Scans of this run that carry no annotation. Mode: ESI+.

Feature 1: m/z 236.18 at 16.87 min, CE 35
[86.06,100]
[87.13,6]

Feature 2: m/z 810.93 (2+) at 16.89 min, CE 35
[308.25,6]
[439.30,3]
[456.33,4]
[555.53,3]
[609.48,3]
[666.17,34]
[667.14,9]
[671.30,4]
[679.86,56]
[680.54,50]
[681.44,5]
[714.30,3]
[722.50,24]
[723.14,13]
[727.62,7]
[736.42,100]
[737.10,100]
[738.16,11]
[779.33,3]
[780.40,4]
[788.16,40]
[789.08,8]
[792.80,7]
[793.68,14]
[794.82,3]
[994.59,8]
[995.62,5]
[1065.56,13]
[1066.50,8]
[1067.63,3]
[1164.56,30]
[1165.55,22]
[1166.66,5]
[1221.64,11]
[1222.67,10]
[1223.74,5]

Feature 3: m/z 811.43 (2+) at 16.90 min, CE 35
[290.21,2]
[308.37,5]
[421.28,3]
[439.17,3]
[456.20,4]
[657.97,2]
[666.03,29]
[667.08,6]
[671.27,5]
[672.23,2]
[679.87,62]
[680.59,51]
[681.52,7]
[713.60,2]
[714.51,3]
[722.82,28]
[728.04,10]
[736.34,88]
[737.09,100]
[738.07,6]
[787.90,18]
[788.57,21]
[789.63,5]
[793.23,12]
[794.02,5]
[994.63,5]
[995.60,4]
[1065.58,11]
[1066.72,8]
[1164.56,29]
[1165.57,15]
[1166.63,7]
[1167.68,2]
[1221.60,11]
[1222.68,4]
[1223.70,3]

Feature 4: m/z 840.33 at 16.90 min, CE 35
[794.43,3]
[804.43,6]
[805.56,3]
[822.31,100]
[823.34,25]
[824.40,3]

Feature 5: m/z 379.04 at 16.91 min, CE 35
[309.97,100]
[311.03,15]
[312.01,29]

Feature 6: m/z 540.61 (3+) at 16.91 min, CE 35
[436.01,2]
[456.24,2]
[481.86,4]
[491.59,9]
[492.21,3]
[497.80,2]
[509.71,5]
[525.71,5]
[582.97,4]
[626.56,2]
[680.10,5]
[681.16,3]
[736.76,100]
[738.02,5]

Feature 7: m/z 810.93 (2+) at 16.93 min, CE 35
[308.24,4]
[439.33,3]
[456.34,3]
[665.85,10]
[666.67,8]
[680.12,65]
[681.02,9]
[722.33,9]
[723.10,10]
[727.74,6]
[736.64,100]
[737.56,23]
[780.54,2]
[788.20,15]
[789.05,5]
[793.05,6]
[793.95,4]
[994.56,4]
[995.52,2]
[1065.54,10]
[1066.52,4]
[1136.73,2]
[1164.58,19]
[1165.58,10]
[1166.71,4]
[1221.63,9]
[1222.67,6]
[1223.53,2]

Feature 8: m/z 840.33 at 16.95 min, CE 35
[630.69,2]
[794.06,3]
[804.45,3]
[820.41,5]
[821.70,8]
[822.36,100]
[823.38,29]
[824.36,7]

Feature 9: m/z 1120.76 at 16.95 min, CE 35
[424.98,4]
[537.28,3]
[567.62,5]
[607.70,5]
[622.45,3]
[632.46,5]
[633.64,6]
[665.34,45]
[666.46,50]
[701.90,3]
[738.53,3]
[764.43,2]
[765.68,6]
[773.39,4]
[817.33,5]
[859.48,7]
[860.35,11]
[878.72,3]
[879.85,4]
[892.51,17]
[893.33,44]
[894.61,8]
[909.27,11]
[927.39,10]
[933.21,11]
[964.68,3]
[1043.75,16]
[1044.61,24]
[1045.87,4]
[1072.03,2]
[1084.59,36]
[1088.67,5]
[1089.64,3]
[1102.03,75]
[1102.75,100]
[1104.04,3]

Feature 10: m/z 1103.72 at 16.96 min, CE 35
[339.28,10]
[372.37,5]
[485.30,16]
[486.30,9]
[504.35,4]
[514.33,3]
[536.12,4]
[598.40,3]
[607.46,9]
[632.46,8]
[647.33,24]
[648.29,5]
[649.62,3]
[665.32,100]
[666.37,41]
[667.42,10]
[745.43,4]
[746.25,3]
[834.59,5]
[835.58,3]
[859.51,2]
[891.35,3]
[892.46,15]
[893.46,6]
[894.54,3]
[970.54,2]
[1043.43,35]
[1044.66,17]
[1045.57,3]
[1046.67,3]
[1083.54,15]
[1084.72,10]
[1085.60,2]
[1086.65,4]

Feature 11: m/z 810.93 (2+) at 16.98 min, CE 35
[308.44,3]
[439.26,2]
[666.21,18]
[667.21,4]
[671.57,3]
[679.36,4]
[680.13,56]
[680.99,11]
[722.63,16]
[727.65,8]
[728.46,3]
[736.66,100]
[737.62,18]
[788.13,17]
[789.11,4]
[793.22,9]
[794.12,3]
[994.50,6]
[1065.62,10]
[1066.51,5]
[1067.40,3]
[1164.62,19]
[1165.58,10]
[1166.65,3]
[1221.56,9]
[1222.58,5]
[1223.72,3]

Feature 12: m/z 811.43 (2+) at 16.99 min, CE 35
[308.31,3]
[439.28,2]
[456.38,3]
[666.08,16]
[667.12,3]
[680.11,61]
[681.14,10]
[722.75,14]
[723.67,6]
[727.95,7]
[728.82,2]
[736.63,100]
[737.56,27]
[788.21,19]
[789.06,7]
[793.19,9]
[794.20,5]
[994.54,4]
[1065.47,8]
[1066.61,4]
[1164.66,17]
[1165.59,12]
[1166.71,4]
[1221.61,9]
[1222.66,7]
[1223.80,3]

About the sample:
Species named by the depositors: Solanum melongena
Acquired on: LTQ-FT (Thermo Fisher Scientific)
Run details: cultivar: Senryounigou; tissue: flesh of fruit; organism: Solanum melongena
Study: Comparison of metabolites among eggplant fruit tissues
